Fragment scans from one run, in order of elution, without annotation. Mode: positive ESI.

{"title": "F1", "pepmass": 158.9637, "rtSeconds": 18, "mz": [90.9764,99.0914,100.0754,142.0972], "intensity": [100.0,2.7,25.7,3.3]}

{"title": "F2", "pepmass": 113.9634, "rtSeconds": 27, "mz": [79.0542,82.0286,86.0599,90.9475,91.0006,91.0572,96.0441,96.0805,97.0283,97.0647,97.0755,97.0838,108.9580,113.9634], "intensity": [2.3,2.5,33.6,100.0,1.8,23.4,4.1,2.4,3.4,2.0,3.4,1.7,25.9,34.0]}

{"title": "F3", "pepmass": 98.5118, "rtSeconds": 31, "mz": [77.9987,80.0496,81.0335,82.0650,87.0039,90.9474,96.0091,96.0441], "intensity": [11.2,2.8,6.9,1.3,100.0,13.0,8.5,2.2]}

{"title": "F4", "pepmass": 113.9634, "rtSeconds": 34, "mz": [79.0542,86.0599,90.9475,91.0009,91.0572,96.0807,108.9580,113.9634], "intensity": [1.3,100.0,53.1,1.3,16.1,2.2,14.2,17.1]}

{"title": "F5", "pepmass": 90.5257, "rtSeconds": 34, "mz": [79.0179,88.0230], "intensity": [100.0,39.6]}

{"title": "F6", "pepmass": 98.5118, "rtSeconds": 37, "mz": [77.9986,81.0334,87.0039,90.9474,96.0091], "intensity": [9.3,2.9,100.0,13.6,9.2]}

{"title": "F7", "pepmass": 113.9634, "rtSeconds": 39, "mz": [79.0544,86.0599,90.9475,91.0009,91.0572,96.0442,96.0805,108.9580,113.9634], "intensity": [3.4,93.7,100.0,1.1,33.0,2.3,2.5,28.8,36.6]}

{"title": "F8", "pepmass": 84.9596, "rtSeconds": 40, "mz": [84.9596,85.0284,85.0395,85.0476,85.0647,85.0759,85.0839], "intensity": [100.0,10.4,9.9,4.1,5.4,7.5,1.6]}

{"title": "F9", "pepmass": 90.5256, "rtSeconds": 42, "mz": [79.0179,88.0230], "intensity": [100.0,42.6]}

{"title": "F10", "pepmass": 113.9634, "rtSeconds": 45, "mz": [79.0543,86.0599,90.9475,91.0571,93.0364,96.0806,97.0645,108.9580,113.9634], "intensity": [2.2,14.9,100.0,27.1,1.5,2.8,1.6,24.9,34.3]}

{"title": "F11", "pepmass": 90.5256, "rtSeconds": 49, "mz": [79.0179,88.0230], "intensity": [100.0,34.6]}

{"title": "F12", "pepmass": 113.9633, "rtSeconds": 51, "mz": [79.0542,86.0600,90.9475,91.0009,91.0572,96.0805,108.9580,113.9634], "intensity": [2.6,8.1,100.0,2.1,28.0,2.1,24.7,34.7]}

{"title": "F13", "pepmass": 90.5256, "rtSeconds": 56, "mz": [79.0179,83.0020,86.9447,88.0230], "intensity": [100.0,1.9,1.6,38.6]}

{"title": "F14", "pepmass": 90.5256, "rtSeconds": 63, "mz": [79.0179,88.0230], "intensity": [100.0,37.0]}

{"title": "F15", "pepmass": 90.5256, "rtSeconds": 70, "mz": [79.0179,88.0230], "intensity": [100.0,35.4]}

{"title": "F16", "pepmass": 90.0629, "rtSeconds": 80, "mz": [79.0179,87.0041,88.0231,90.0628], "intensity": [100.0,33.2,49.0,9.7]}

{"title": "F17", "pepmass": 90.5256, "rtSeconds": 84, "mz": [75.0940,79.0179,88.0042,88.0230], "intensity": [1.4,100.0,6.6,39.1]}

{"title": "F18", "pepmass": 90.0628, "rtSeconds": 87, "mz": [77.9986,78.9037,79.0178,87.0039,88.0230], "intensity": [3.7,2.1,100.0,43.9,48.5]}

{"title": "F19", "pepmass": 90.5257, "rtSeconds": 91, "mz": [79.0178,87.0037,88.0230], "intensity": [100.0,3.2,41.5]}

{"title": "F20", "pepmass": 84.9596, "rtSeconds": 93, "mz": [84.9596,85.0283,85.0394,85.0476,85.0648,85.0758,85.0839], "intensity": [100.0,11.7,5.2,3.5,4.0,7.0,1.3]}

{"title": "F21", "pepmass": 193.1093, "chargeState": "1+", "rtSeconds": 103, "mz": [107.9594,120.0805,121.0882,148.0752,148.1116,164.0701,165.0780,169.9599,176.1064,178.0855,193.1090], "intensity": [3.8,1.1,8.7,58.2,1.3,27.3,100.0,1.1,4.2,3.0,86.4]}

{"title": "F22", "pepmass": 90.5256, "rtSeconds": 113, "mz": [79.0179,88.0231], "intensity": [100.0,53.7]}

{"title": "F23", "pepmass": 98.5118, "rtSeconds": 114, "mz": [77.9987,87.0039,90.9475,96.0091], "intensity": [11.5,100.0,12.8,10.0]}

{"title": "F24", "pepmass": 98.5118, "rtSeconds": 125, "mz": [77.9988,87.0039,90.9475,96.0091], "intensity": [9.2,100.0,14.6,8.9]}

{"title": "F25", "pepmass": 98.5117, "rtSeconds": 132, "mz": [77.9988,81.0699,87.0039,90.9475,96.0091], "intensity": [8.7,1.1,100.0,16.6,8.5]}

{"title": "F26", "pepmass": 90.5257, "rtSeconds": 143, "mz": [79.0178,88.0231], "intensity": [100.0,42.6]}

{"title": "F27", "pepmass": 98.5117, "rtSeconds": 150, "mz": [77.9987,81.0698,87.0039,90.9475,96.0091], "intensity": [9.2,3.3,100.0,17.3,11.5]}

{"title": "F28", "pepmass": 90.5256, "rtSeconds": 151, "mz": [79.0179,79.0682,88.0230], "intensity": [100.0,3.2,46.5]}

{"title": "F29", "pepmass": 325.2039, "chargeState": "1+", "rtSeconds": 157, "mz": [89.0595,113.0594,114.0628,290.1653,308.1765], "intensity": [2.4,100.0,71.7,1.2,1.4]}

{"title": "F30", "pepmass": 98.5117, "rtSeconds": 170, "mz": [77.9987,79.0540,81.0448,81.0697,87.0039,90.9475,96.0090], "intensity": [9.1,1.8,1.5,1.8,100.0,17.4,10.6]}

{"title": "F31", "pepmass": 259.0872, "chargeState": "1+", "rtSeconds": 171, "mz": [159.0202,181.0406,201.0456,219.0564,259.0872], "intensity": [6.1,5.5,18.8,100.0,64.7]}

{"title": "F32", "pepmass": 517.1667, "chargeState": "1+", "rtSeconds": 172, "mz": [79.0075,86.0963,116.0704,136.0948,160.0058,203.0611,219.0565,259.0874,302.3734,383.2620], "intensity": [2.6,5.1,4.0,2.8,3.0,4.9,50.3,100.0,3.2,3.4]}

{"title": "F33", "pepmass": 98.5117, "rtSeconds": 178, "mz": [77.9988,80.0040,81.0697,83.9522,87.0039,90.9474,96.0090], "intensity": [6.1,1.1,1.3,1.1,100.0,14.7,11.0]}

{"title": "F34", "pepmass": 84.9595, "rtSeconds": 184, "mz": [84.9596,85.0282,85.0395,85.0474,85.0644,85.0759], "intensity": [100.0,7.4,10.2,1.9,5.2,6.9]}

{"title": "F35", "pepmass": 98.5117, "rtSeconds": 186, "mz": [77.9987,79.0542,81.0697,87.0039,90.9475,96.0091], "intensity": [8.5,1.2,1.8,100.0,15.2,9.5]}

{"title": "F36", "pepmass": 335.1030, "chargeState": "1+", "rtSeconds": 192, "mz": [113.0593,159.0202,173.0359,173.0509,201.0459,215.0617,219.0565,229.0746,231.0926,233.0719,247.0850,258.0798,259.0874,271.0843,273.1028,275.0816,289.0946,335.1034], "intensity": [2.0,6.5,3.6,2.0,2.3,1.8,100.0,2.3,1.8,13.1,1.9,2.3,48.6,11.2,4.6,2.6,19.0,13.4]}

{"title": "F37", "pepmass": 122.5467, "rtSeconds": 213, "mz": [79.0178,88.0230,95.0489], "intensity": [100.0,41.8,2.2]}

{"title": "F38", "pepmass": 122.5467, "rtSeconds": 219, "mz": [79.0178,88.0230,95.0488,97.0282], "intensity": [100.0,42.1,1.9,1.4]}

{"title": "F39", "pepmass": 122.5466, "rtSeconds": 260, "mz": [79.0178,85.0179,88.0230,95.0489], "intensity": [100.0,1.1,42.8,2.4]}

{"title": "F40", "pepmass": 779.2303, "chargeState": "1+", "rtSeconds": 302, "mz": [87.0440,107.0489,135.0800,143.0699,147.0801,154.0773,173.0956,191.1060,196.9340,197.9418,214.9445,215.9525,272.9646,274.9805,353.0275,369.0224,779.2303], "intensity": [1.7,1.4,4.3,25.6,1.2,11.4,1.4,3.3,1.2,3.6,3.8,1.8,2.5,10.2,3.3,100.0,40.8]}

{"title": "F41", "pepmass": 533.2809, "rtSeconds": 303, "mz": [87.0438,135.0800,136.0834,137.0861,143.0699,144.0732,145.0745,146.0774,173.0956,174.0989,175.1018,209.1165,210.1200,211.1223,277.1422,278.1458,279.1482,280.1508], "intensity": [4.8,17.4,13.5,4.6,100.0,65.1,41.6,10.4,21.6,23.6,10.1,10.4,12.7,8.6,5.0,9.5,9.3,6.3]}

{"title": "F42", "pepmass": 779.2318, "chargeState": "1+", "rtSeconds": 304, "mz": [87.0440,107.0488,113.0596,135.0800,143.0699,147.0804,154.0772,173.0962,191.1068,197.9419,214.9450,215.9525,272.9658,274.9813,353.0262,369.0226,779.2298], "intensity": [3.0,1.1,1.1,4.3,21.9,1.2,11.0,1.6,3.3,3.5,3.6,1.2,3.1,8.6,1.1,100.0,43.2]}

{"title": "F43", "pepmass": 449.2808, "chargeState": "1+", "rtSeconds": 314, "mz": [91.0540,92.0573,116.1066,269.1470,270.1503,337.1555,356.2160,357.2191,449.2816], "intensity": [21.2,7.8,0.5,0.6,1.0,0.5,8.7,26.2,100.0]}

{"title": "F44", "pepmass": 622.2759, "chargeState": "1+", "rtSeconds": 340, "mz": [87.0437,89.0594,107.0489,113.0593,117.0693,119.0487,131.0485,133.0649,133.0861,135.0437,143.0699,145.0641,147.0803,161.0961,173.0956,259.1320,277.1428,587.2368], "intensity": [1.4,1.3,3.1,4.7,1.3,1.2,5.4,1.8,1.1,47.8,72.6,3.5,6.3,1.3,100.0,3.0,24.3,3.0]}

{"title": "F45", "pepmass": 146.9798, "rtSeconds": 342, "mz": [91.0540,105.9535,119.0852,123.9640,137.0957,146.9800], "intensity": [1.3,12.6,10.3,100.0,1.9,6.1]}

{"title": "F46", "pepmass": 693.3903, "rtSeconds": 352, "mz": [89.0597,113.0593,114.0627,115.0645,115.0751,116.0783,132.0441,135.0800,161.0958,162.0992,178.0854,291.1577,373.0196,647.2968,665.3123], "intensity": [1.0,100.0,33.3,7.1,15.5,2.5,3.2,1.0,4.8,2.4,3.9,1.0,3.2,4.8,9.3]}

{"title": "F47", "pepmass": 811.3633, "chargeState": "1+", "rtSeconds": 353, "mz": [86.0962,113.0593,124.9995,135.0798,161.0958,184.0727,215.1057,291.1582,313.3840,438.1196,501.1642,811.3639], "intensity": [11.2,36.7,8.6,4.7,2.0,100.0,4.8,12.4,2.2,2.6,2.5,77.5]}

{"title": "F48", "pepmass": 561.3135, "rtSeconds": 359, "mz": [113.0593,114.0627,115.0639,116.0668,135.0799,136.0833,247.1319,248.1354,249.1379,291.1577,292.1611,293.1638,294.1664], "intensity": [100.0,49.9,20.5,4.5,2.2,1.1,1.2,1.6,1.5,2.7,5.7,5.8,3.6]}

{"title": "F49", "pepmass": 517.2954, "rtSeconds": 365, "mz": [113.0594,114.0628,115.0750,116.0784,155.1062,156.1097,247.1319,248.1353,249.1487,250.1516,292.1614,294.1761,319.1078,320.1113,375.1717,376.1740,432.2359,488.2994], "intensity": [100.0,31.6,50.7,12.7,78.4,41.1,2.7,3.3,1.7,1.5,1.7,1.9,2.2,2.2,3.5,6.5,3.1,1.9]}

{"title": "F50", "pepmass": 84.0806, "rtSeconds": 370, "mz": [77.2741,84.0806], "intensity": [3.8,100.0]}

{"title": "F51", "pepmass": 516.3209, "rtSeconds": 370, "mz": [113.0594,114.0627,115.0638,155.1062,247.1322,248.1353,249.1379,263.0460,319.1083,375.1711,431.2334,487.2962], "intensity": [100.0,39.9,11.0,10.6,3.7,4.9,3.2,4.6,9.1,24.8,10.0,5.3]}

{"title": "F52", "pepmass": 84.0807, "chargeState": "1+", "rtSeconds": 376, "mz": [82.2619,84.0807], "intensity": [5.2,100.0]}

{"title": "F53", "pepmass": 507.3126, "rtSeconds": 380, "mz": [101.0596,155.1063,156.1097,334.2005,335.2034,363.1719,364.1737,377.1776,378.1797,388.2110,389.2143,406.2216,407.2248,420.2361,433.2391,434.2420,490.3046,507.3107], "intensity": [3.7,43.5,20.5,2.6,6.3,2.7,5.7,4.5,4.9,25.5,100.0,13.3,49.8,3.6,2.9,3.3,2.6,9.8]}

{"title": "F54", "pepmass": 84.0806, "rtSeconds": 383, "mz": [84.0443,84.0555,84.0637,84.0806], "intensity": [97.3,22.5,28.0,100.0]}

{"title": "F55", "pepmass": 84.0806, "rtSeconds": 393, "mz": [84.0442,84.0557,84.0636,84.0807], "intensity": [66.6,22.2,22.4,100.0]}

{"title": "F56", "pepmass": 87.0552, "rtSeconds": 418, "mz": [87.0552,87.0630,87.0917], "intensity": [100.0,24.6,13.3]}

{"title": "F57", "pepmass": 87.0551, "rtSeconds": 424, "mz": [87.0552,87.0631,87.0916], "intensity": [100.0,29.2,21.3]}

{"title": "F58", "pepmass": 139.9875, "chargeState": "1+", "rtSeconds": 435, "mz": [83.0854,98.0711,98.9612,111.9680,114.8663,116.9716,139.9873], "intensity": [1.9,2.6,9.2,2.1,1.6,100.0,2.2]}

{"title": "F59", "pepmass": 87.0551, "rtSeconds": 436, "mz": [87.0552,87.0631,87.0915], "intensity": [100.0,36.5,20.2]}

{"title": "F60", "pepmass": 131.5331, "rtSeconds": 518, "mz": [78.9989,88.0041,97.0093,100.0139,106.0146,111.0200,115.9638,116.9720], "intensity": [2.4,100.0,51.7,3.2,2.0,4.7,33.5,6.1]}

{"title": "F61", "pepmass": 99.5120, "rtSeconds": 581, "mz": [75.2133,82.0651,83.0853], "intensity": [81.1,82.0,100.0]}

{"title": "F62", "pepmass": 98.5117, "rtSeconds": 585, "mz": [77.9987,81.0446,84.0028,87.0039,90.9476,96.0092], "intensity": [7.7,2.2,1.2,100.0,17.5,11.0]}

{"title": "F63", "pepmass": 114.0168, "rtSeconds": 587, "mz": [80.9313,81.9958,90.9475,91.0009,100.0061,108.9581], "intensity": [1.0,20.5,6.8,100.0,3.8,1.8]}

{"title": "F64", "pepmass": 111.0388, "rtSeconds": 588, "mz": [77.9988,78.9988,79.0178,83.0603,87.0039,88.0040,90.9475,94.0285,96.0089,97.0093,98.9612,99.0132,106.0146], "intensity": [2.5,2.1,8.2,1.9,19.1,100.0,2.0,1.9,1.4,44.8,1.1,3.0,1.3]}

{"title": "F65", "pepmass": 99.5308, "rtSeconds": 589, "mz": [77.1035,79.0177,82.0286,82.0651,87.0040,88.0040,90.9474,91.9475,92.9477,97.0094], "intensity": [2.1,4.2,4.5,6.0,22.8,100.0,16.4,3.6,2.9,62.2]}

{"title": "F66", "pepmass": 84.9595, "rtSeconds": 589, "mz": [84.9596,85.0395,85.0757], "intensity": [100.0,11.0,3.8]}

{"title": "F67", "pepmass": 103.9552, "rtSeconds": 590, "mz": [80.9395,81.0143,86.0599,90.0195,91.9994,97.0075,103.9554], "intensity": [5.0,80.0,100.0,43.5,37.7,9.3,24.9]}

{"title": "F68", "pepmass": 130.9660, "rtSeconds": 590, "mz": [77.9987,87.0038,88.0039,90.9474,96.0090,97.0092,99.0132,107.9501,110.0197,113.9633,114.9657,115.9635,125.9606,130.9660], "intensity": [17.6,100.0,5.8,2.3,3.8,1.8,3.6,1.9,1.9,74.6,2.2,1.9,2.1,1.1]}

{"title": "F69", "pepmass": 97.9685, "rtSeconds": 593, "mz": [77.0012,77.9986,86.0063,87.0039,90.9475,96.0090], "intensity": [1.4,8.1,10.6,100.0,31.9,7.7]}

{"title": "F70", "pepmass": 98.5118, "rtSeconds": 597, "mz": [77.9987,87.0039,90.9475,96.0091], "intensity": [9.1,100.0,16.2,8.1]}

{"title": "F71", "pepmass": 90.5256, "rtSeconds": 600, "mz": [79.0179,88.0040,88.0230], "intensity": [100.0,18.8,52.2]}

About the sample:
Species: Homo sapiens
Acquired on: Q Exactive
Clinical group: no disease reported
Extract: methanol-water (1:1)
Material: tooth powder
Method: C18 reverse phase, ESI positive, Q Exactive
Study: phase2 1000 teeth
Accession: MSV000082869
